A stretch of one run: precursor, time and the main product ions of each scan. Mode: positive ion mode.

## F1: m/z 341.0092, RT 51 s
{68.8889, 545} / {91.0165, 497} / {130.0643, 730} / {132.0808, 10000} / {136.9218, 795}
{154.9422, 746} / {172.9429, 2861} / {190.9525, 1075} / {215.1900, 584} / {216.0319, 1070}
{261.0550, 1186} / {295.9928, 2822} / {314.0013, 3342} / {323.9862, 616} / {337.0166, 554}
{341.0120, 2305}

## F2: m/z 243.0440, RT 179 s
{56.9652, 512} / {72.9374, 375} / {105.0336, 1466} / {116.9639, 394} / {134.9741, 425}
{138.1277, 1177} / {179.0008, 4463} / {184.1328, 1215} / {187.0095, 403} / {197.0120, 10000}
{197.1662, 502} / {202.0164, 1065} / {211.0266, 341} / {215.0227, 3232} / {220.0294, 2048}
{220.9922, 1410} / {226.1440, 1460} / {238.0384, 335}

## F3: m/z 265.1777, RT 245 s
{69.0705, 588} / {84.9647, 779} / {95.0856, 842} / {109.0651, 758} / {135.0807, 787}
{173.1340, 758} / {232.1703, 773} / {247.1688, 811} / {265.1763, 10000}

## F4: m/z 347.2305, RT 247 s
{68.9815, 314} / {112.8579, 283} / {136.0615, 2864} / {215.1175, 454} / {347.2304, 10000}

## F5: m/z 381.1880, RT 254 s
{120.0528, 303} / {243.2723, 327} / {348.2213, 997} / {362.2303, 1064} / {381.1870, 10000}

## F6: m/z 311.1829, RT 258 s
{52.0763, 273} / {57.9688, 297} / {74.0564, 327} / {79.0544, 319} / {81.0698, 650}
{84.9595, 376} / {156.0762, 443} / {166.8714, 327} / {288.9275, 653} / {311.1825, 10000}

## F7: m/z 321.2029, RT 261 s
{129.0295, 307} / {167.9494, 349} / {257.1056, 510} / {304.2255, 563} / {321.2035, 10000}

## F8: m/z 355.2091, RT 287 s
{119.0844, 273} / {189.1666, 274} / {218.8684, 1383} / {230.8675, 261} / {241.8864, 341}
{258.8637, 1422} / {276.8734, 541} / {308.9004, 1851} / {331.9150, 563} / {355.2085, 10000}

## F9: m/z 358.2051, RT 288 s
{56.9650, 517} / {147.1177, 160} / {277.1097, 176} / {297.2237, 143} / {317.1780, 5991}
{317.2119, 267} / {318.1826, 265} / {333.1732, 256} / {335.1889, 10000} / {336.1922, 771}
{349.2030, 177} / {353.1983, 1240} / {358.2048, 3242}

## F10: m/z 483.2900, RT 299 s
{123.9662, 387} / {221.8329, 359} / {307.0448, 483} / {319.1956, 1432} / {337.2041, 1857}
{476.3629, 378} / {483.2932, 10000}

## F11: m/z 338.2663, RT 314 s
{60.0776, 219} / {78.9950, 195} / {84.9598, 292} / {107.0857, 214} / {109.9727, 246}
{138.0217, 1606} / {139.0252, 320} / {140.0174, 1192} / {232.9287, 355} / {241.1108, 411}
{267.1265, 326} / {297.1371, 1439} / {315.1468, 3149} / {333.1586, 2156} / {338.2687, 10000}

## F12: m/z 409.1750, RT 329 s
{50.9349, 164} / {76.0108, 199} / {103.8648, 235} / {132.8577, 187} / {351.1609, 377}
{367.1792, 313} / {369.1729, 333} / {409.1749, 10000}

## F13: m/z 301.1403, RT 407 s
{57.0703, 1481} / {69.0704, 905} / {71.0245, 562} / {75.0750, 540} / {83.0857, 773}
{84.9597, 849} / {93.0698, 953} / {95.0859, 689} / {97.0310, 560} / {103.0387, 597}
{109.1008, 782} / {184.0730, 709} / {194.1488, 671} / {195.0725, 627} / {195.9569, 632}
{215.0594, 751} / {301.1407, 10000}

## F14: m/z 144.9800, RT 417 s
{62.9294, 2231} / {81.0144, 147} / {103.9555, 1578} / {121.9660, 10000} / {122.0190, 169}
{122.9696, 129} / {131.9616, 181} / {135.9817, 195} / {144.9820, 1741}

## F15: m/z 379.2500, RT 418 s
{66.9975, 786} / {188.1549, 893} / {264.2677, 1542} / {321.2090, 5183} / {337.2074, 10000}
{338.2094, 5212} / {339.2207, 4146} / {355.2180, 9040} / {356.2222, 5875} / {357.2298, 1853}
{362.2346, 1363}

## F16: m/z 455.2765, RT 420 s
{74.0792, 528} / {81.0702, 816} / {95.0854, 826} / {103.0944, 558} / {115.0364, 1068}
{121.1011, 596} / {136.0547, 524} / {169.8888, 601} / {408.2926, 665} / {409.1865, 1034}
{455.2763, 10000}

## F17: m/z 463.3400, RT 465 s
{64.9591, 495} / {67.0540, 610} / {81.0698, 813} / {95.0855, 1095} / {104.9644, 504}
{163.8151, 563} / {182.9486, 533} / {201.9484, 517} / {307.1367, 583} / {395.1969, 547}
{427.1875, 969} / {456.3270, 657} / {463.3462, 10000}

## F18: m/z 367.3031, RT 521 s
{52.9797, 554} / {57.0705, 736} / {81.0701, 1028} / {83.0856, 836} / {95.0859, 2173}
{97.1012, 1227} / {109.1005, 663} / {123.1169, 921} / {183.1862, 721} / {202.0928, 659}
{251.8963, 748} / {367.3005, 10000}

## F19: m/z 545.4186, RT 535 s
{61.8973, 524} / {95.0854, 1049} / {97.1012, 726} / {104.1067, 733} / {123.1168, 881}
{184.0732, 599} / {545.4177, 10000}

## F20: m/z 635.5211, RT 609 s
{59.0496, 1405} / {87.0451, 300} / {115.9639, 609} / {159.0625, 358} / {272.0371, 387}
{323.2537, 373} / {622.1270, 390} / {635.5222, 10000}

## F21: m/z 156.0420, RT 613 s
{72.9375, 323} / {73.9537, 316} / {74.0966, 967} / {74.9378, 1525} / {91.0005, 1207}
{91.9647, 204} / {92.9481, 249} / {100.0056, 342} / {103.0102, 225} / {112.0522, 245}
{113.9634, 616} / {114.0166, 1218} / {114.0910, 298} / {115.9640, 6318} / {130.0626, 928}
{132.9900, 237} / {133.9746, 1251} / {156.0420, 10000}

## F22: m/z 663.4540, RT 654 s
{52.9856, 431} / {57.0703, 2798} / {59.0495, 1123} / {147.1167, 559} / {171.9283, 637}
{223.0525, 614} / {327.0758, 4316} / {383.1399, 6147} / {384.1385, 607} / {439.2018, 6294}
{495.2649, 10000} / {496.2686, 1065} / {505.0530, 630} / {508.3862, 603} / {551.3281, 5425}
{607.3914, 1417}

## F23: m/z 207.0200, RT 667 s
{74.9378, 110} / {84.9459, 120} / {115.9640, 10000} / {116.9724, 454} / {129.9797, 299}
{133.9745, 2125} / {138.9799, 195} / {142.9748, 200} / {156.9906, 2257} / {165.9909, 640}
{184.0014, 1017} / {207.0175, 569}

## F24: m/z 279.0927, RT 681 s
{107.0855, 527} / {115.9637, 874} / {117.9596, 2849} / {120.0958, 500} / {136.0708, 568}
{158.9865, 633} / {219.0569, 2217} / {279.0929, 10000}

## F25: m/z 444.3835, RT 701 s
{73.0286, 1193} / {108.9594, 529} / {133.0857, 1106} / {153.8450, 463} / {178.9001, 471}
{199.9805, 475} / {425.7662, 588} / {444.3844, 10000}

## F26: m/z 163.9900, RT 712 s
{72.9374, 764} / {80.9314, 2162} / {82.0139, 1146} / {82.9283, 812} / {98.9417, 465}
{100.0244, 3909} / {113.9637, 2871} / {118.0349, 1136} / {121.9578, 10000} / {123.0403, 1209}
{123.9548, 4424} / {131.9742, 893} / {139.9682, 1392} / {140.9725, 1575} / {141.9653, 627}
{148.0870, 420} / {154.9902, 649} / {163.9884, 512}

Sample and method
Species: Mus musculus
Instrument: Q Exactive
Method: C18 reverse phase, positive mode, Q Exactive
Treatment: control (no sleep deprivation)
Strain: C57BL/6N
Health: healthy
Extract: methanol-water (4:1)
Material: serum
Study: ONR Primary - plasma
